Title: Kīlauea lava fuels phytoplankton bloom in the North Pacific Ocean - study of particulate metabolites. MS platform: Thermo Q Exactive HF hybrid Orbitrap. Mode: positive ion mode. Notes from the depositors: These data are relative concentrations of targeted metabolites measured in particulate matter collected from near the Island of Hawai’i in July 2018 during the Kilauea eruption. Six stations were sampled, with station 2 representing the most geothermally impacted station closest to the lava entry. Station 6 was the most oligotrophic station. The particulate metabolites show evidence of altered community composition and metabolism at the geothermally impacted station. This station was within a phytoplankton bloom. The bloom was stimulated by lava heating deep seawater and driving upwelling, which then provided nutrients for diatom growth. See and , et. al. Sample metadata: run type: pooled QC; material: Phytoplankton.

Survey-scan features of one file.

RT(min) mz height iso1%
11.48 219.9760 6.2e4 -
11.48 186.9810 6.1e4 -
11.48 184.9332 5.5e4 -
11.48 108.5235 5.3e4 -
11.48 111.9688 5.0e4 -
11.48 335.8599 5.0e4 -
11.48 225.9595 4.8e4 -
11.48 156.9942 4.4e4 -
11.48 176.0707 3.5e4 -
11.48 282.8569 3.4e4 -
11.48 147.0078 3.3e4 -
11.49 205.0172 5.5e5 -
11.49 196.0480 4.6e5 18
11.49 244.9575 2.9e5 -
11.49 246.9545 2.1e5 -
11.49 194.0215 2.0e5 -
11.49 211.9877 2.0e5 -
11.49 111.5194 1.8e5 -
11.49 117.0281 1.8e5 -
11.49 323.8836 1.6e5 -
11.49 207.0177 1.5e5 -
11.49 141.9587 1.5e5 -
11.49 170.9612 1.3e5 -
11.49 195.0200 1.1e5 -
11.49 150.9959 1.1e5 -
11.49 129.5358 9.9e4 -
11.49 287.9807 8.2e4 -
11.49 342.8127 7.8e4 -
11.49 293.9995 7.8e4 -
11.49 140.9513 7.2e4 -
11.49 155.9873 6.9e4 -
11.49 327.8779 6.1e4 -
11.49 113.5176 6.0e4 -
11.49 200.0124 5.5e4 -
11.49 264.9647 5.1e4 -
11.49 179.0141 5.0e4 -
11.49 209.0130 4.9e4 -
11.49 168.9987 4.2e4 -
11.49 173.9566 4.2e4 -
11.49 130.0350 3.7e4 -
